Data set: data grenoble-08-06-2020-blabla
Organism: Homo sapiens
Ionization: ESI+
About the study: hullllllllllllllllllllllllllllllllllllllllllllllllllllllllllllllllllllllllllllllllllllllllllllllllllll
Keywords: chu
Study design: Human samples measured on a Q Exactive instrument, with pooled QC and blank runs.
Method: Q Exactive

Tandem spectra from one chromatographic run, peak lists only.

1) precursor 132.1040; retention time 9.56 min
69.0037[3%]
69.0717[4%]
86.0983[100%]
88.0061[18%]
89.0040[13%]
97.0115[25%]
98.0093[10%]
107.0145[3%]
111.0220[4%]
115.9660[5%]
129.9947[3%]

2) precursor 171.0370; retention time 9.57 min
55.0559[13%]
55.9360[2%]
60.9881[3%]
71.9311[4%]
72.0462[70%]
72.9388[9%]
78.9988[17%]
83.0873[18%]
84.0461[4%]
88.9545[3%]
89.0728[77%]
89.9418[9%]
90.9495[5%]
97.0095[76%]
102.0150[5%]
107.9523[5%]
113.9657[3%]
120.0257[44%]
125.9631[8%]
128.9527[4%]
129.9538[4%]
130.0100[36%]
130.0519[5%]
130.9682[11%]
143.0418[4%]
146.9635[6%]
147.9644[6%]
147.9731[3%]
148.0207[100%]
148.9792[33%]
171.0370[13%]

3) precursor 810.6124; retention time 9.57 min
60.0825[9%]
71.0747[4%]
86.0983[42%]
98.9860[3%]
104.1089[3%]
125.0018[25%]
184.0761[100%]
810.6108[59%]

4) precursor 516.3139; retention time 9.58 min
55.0559[2%]
60.0825[3%]
67.0561[2%]
69.0716[3%]
71.0747[3%]
81.0717[2%]
83.0874[2%]
86.0983[16%]
95.0876[2%]
97.1032[1%]
104.1090[58%]
146.9839[15%]
311.2622[8%]
413.2101[1%]
457.2388[20%]
516.3135[100%]

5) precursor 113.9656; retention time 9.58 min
68.0512[27%]
72.0462[7%]
72.0827[3%]
72.9389[100%]
83.0872[4%]
86.0620[11%]
86.0732[44%]
90.9496[39%]
91.0031[24%]
96.0825[4%]
100.0079[10%]
104.0837[8%]
108.9602[6%]
113.9657[22%]

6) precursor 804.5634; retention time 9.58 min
55.0559[2%]
56.0511[2%]
57.0716[4%]
60.0825[2%]
67.0561[4%]
69.0716[2%]
70.0669[1%]
71.0747[6%]
71.0873[3%]
72.0826[1%]
79.0560[2%]
81.0718[5%]
83.0877[1%]
84.0826[2%]
85.1032[2%]
86.0983[27%]
91.0562[5%]
93.0720[3%]
95.0876[4%]
104.1089[4%]
105.0718[2%]
107.0875[1%]
109.1034[2%]
117.0718[1%]
119.0881[2%]
120.0826[1%]
125.0016[6%]
146.9839[27%]
184.0761[15%]
256.0069[2%]
264.2734[2%]
313.2788[3%]
489.2469[2%]
621.4949[3%]
802.3841[1%]
804.5632[100%]

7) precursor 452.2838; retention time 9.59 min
55.0558[5%]
57.0352[2%]
57.0714[4%]
62.0617[19%]
67.0559[5%]
67.9871[4%]
69.0716[12%]
77.0369[1%]
79.0560[3%]
81.0717[9%]
83.0872[6%]
86.0981[5%]
93.0717[3%]
95.0874[5%]
97.1030[3%]
98.9860[3%]
107.0874[2%]
109.1029[3%]
121.1031[5%]
123.9642[1%]
125.0014[2%]
135.1192[3%]
144.8180[1%]
155.0128[2%]
184.0762[3%]
237.2244[2%]
280.2673[6%]
311.2621[49%]
383.1750[2%]
391.2310[2%]
420.8044[2%]
434.2726[33%]
452.2830[100%]

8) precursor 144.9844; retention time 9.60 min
57.0350[2%]
62.9308[28%]
71.0508[6%]
81.0351[2%]
99.0460[21%]
103.9575[6%]
121.9682[100%]
127.0409[6%]
144.9843[14%]

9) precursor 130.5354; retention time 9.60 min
56.0510[5%]
56.9877[3%]
60.9882[3%]
67.9367[5%]
68.9441[4%]
71.9311[5%]
76.0033[4%]
78.9988[10%]
84.0462[52%]
84.0826[65%]
85.0087[39%]
85.0859[5%]
88.0060[5%]
89.9419[4%]
93.0387[8%]
94.0140[7%]
97.0095[100%]
108.0246[20%]
120.0255[40%]
125.0045[3%]
125.9629[8%]

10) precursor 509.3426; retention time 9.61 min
60.0825[9%]
71.0747[3%]
86.0983[38%]
98.9861[3%]
104.1090[2%]
125.0018[27%]
184.0761[100%]
509.3423[59%]

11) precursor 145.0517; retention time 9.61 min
62.9308[28%]
71.0509[5%]
99.0460[18%]
103.9573[5%]
121.9682[100%]
127.0407[5%]
145.0518[2%]

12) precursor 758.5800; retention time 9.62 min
60.0825[9%]
71.0747[3%]
86.0983[37%]
98.9861[3%]
104.1089[2%]
125.0018[23%]
184.0761[100%]
758.5797[59%]

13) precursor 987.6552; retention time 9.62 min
60.0825[16%]
71.0747[4%]
86.0983[44%]
98.9861[2%]
104.1089[90%]
125.0018[21%]
184.0761[100%]
311.2617[2%]
476.3210[5%]
494.3302[5%]
987.6548[66%]

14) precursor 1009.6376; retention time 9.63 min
60.0824[6%]
69.0716[3%]
71.0746[4%]
81.0716[2%]
86.0982[25%]
104.1089[100%]
146.9838[18%]
311.2623[10%]
457.2386[59%]
516.3128[5%]
1009.6366[92%]

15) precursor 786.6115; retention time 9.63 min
60.0825[9%]
71.0747[4%]
86.0983[39%]
98.9861[3%]
104.1090[5%]
125.0019[24%]
184.0761[100%]
185.0797[3%]
786.6089[56%]

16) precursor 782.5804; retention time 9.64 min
60.0825[9%]
71.0747[4%]
86.0983[42%]
98.9861[3%]
104.1089[3%]
125.0019[25%]
184.0761[100%]
782.5800[69%]

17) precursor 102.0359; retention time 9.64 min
56.0511[10%]
56.9664[12%]
57.0352[11%]
58.0668[3%]
60.0461[13%]
61.0414[4%]
74.0618[11%]
79.0196[6%]
84.0462[9%]
85.0303[100%]
87.0697[16%]
88.0251[2%]

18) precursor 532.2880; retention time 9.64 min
58.0668[1%]
60.0825[4%]
67.0593[3%]
71.0747[4%]
86.0983[15%]
104.1089[50%]
146.9836[2%]
473.2152[1%]
532.2863[100%]

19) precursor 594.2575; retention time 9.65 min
58.0668[13%]
59.0746[8%]
60.0824[14%]
69.0715[3%]
71.0748[9%]
72.9389[2%]
81.0719[3%]
86.0983[52%]
87.1015[3%]
104.1089[93%]
105.1121[4%]
125.0018[10%]
184.0761[39%]
214.9433[14%]
252.9592[7%]
256.0074[9%]
301.0045[4%]
302.0088[4%]
307.1392[4%]
309.1563[12%]
327.1665[11%]
350.1826[2%]
433.1504[5%]
474.7538[2%]
492.2224[15%]
509.0070[2%]
548.2515[100%]
594.2521[46%]

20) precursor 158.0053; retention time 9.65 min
55.9360[4%]
78.9988[12%]
97.0095[46%]
106.9939[25%]
112.1142[4%]
120.0255[6%]
125.0045[100%]
130.0099[6%]
146.9633[4%]
148.0207[16%]
158.0055[2%]

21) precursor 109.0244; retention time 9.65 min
70.9436[2%]
74.9993[4%]
77.0029[8%]
84.0046[2%]
86.0083[100%]
87.0059[25%]
95.0136[15%]
96.0111[3%]
98.0153[10%]
109.0243[4%]

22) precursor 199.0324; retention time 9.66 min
55.9360[9%]
72.9388[2%]
74.0982[17%]
78.9989[10%]
88.9702[4%]
97.0095[21%]
100.0775[5%]
106.9939[45%]
120.0255[2%]
125.0045[100%]
128.9528[14%]
130.0098[7%]
135.9471[4%]
146.9634[10%]
148.0205[11%]
153.9579[4%]
158.0052[45%]
158.9638[6%]
176.0160[39%]
176.9742[3%]
199.0326[3%]

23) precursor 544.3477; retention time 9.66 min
60.0825[8%]
71.0747[3%]
86.0983[38%]
98.9860[2%]
104.1089[5%]
125.0018[25%]
184.0760[100%]
544.3474[65%]

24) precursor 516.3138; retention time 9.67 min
55.0557[2%]
60.0825[3%]
67.0560[1%]
69.0715[3%]
71.0747[2%]
81.0715[1%]
83.0872[2%]
86.0983[14%]
95.0874[2%]
104.1090[50%]
146.9839[13%]
176.9950[1%]
311.2621[8%]
413.2124[1%]
457.2388[18%]
516.3134[100%]

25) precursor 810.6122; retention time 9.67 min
60.0825[8%]
71.0747[5%]
86.0983[42%]
98.9861[3%]
104.1090[3%]
125.0019[25%]
184.0761[100%]
185.0796[2%]
810.6115[56%]

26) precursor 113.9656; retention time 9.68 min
58.0666[4%]
68.0513[31%]
72.0461[8%]
72.9389[100%]
83.0874[3%]
86.0617[7%]
86.0731[46%]
88.0860[3%]
90.9496[38%]
91.0028[33%]
96.0826[3%]
100.0077[11%]
104.0837[9%]
108.9603[15%]
113.9658[23%]

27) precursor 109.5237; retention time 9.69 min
72.9389[2%]
78.0005[9%]
86.0082[6%]
87.0059[100%]
96.0112[13%]

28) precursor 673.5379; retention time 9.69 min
60.0825[8%]
71.0747[3%]
86.0983[34%]
98.9861[3%]
104.1089[4%]
125.0018[23%]
184.0761[100%]
673.5370[51%]

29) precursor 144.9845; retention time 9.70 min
62.9308[24%]
71.0510[6%]
81.0351[2%]
99.0460[17%]
103.9574[4%]
121.9682[100%]
127.0408[5%]
144.9843[16%]

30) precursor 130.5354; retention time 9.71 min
54.9779[3%]
56.0511[9%]
67.0559[4%]
67.9366[6%]
70.0669[5%]
71.9311[4%]
73.0162[2%]
74.0982[3%]
76.0033[4%]
78.9990[16%]
84.0463[53%]
84.0826[61%]
85.0087[36%]
85.0497[3%]
85.0859[6%]
86.0616[3%]
88.0061[5%]
89.9419[3%]
93.0385[4%]
94.0140[6%]
97.0096[100%]
107.9523[4%]
108.0249[30%]
118.9446[3%]
119.9025[3%]
120.0257[36%]
123.8288[2%]
125.9630[7%]
126.9741[4%]
128.9535[4%]
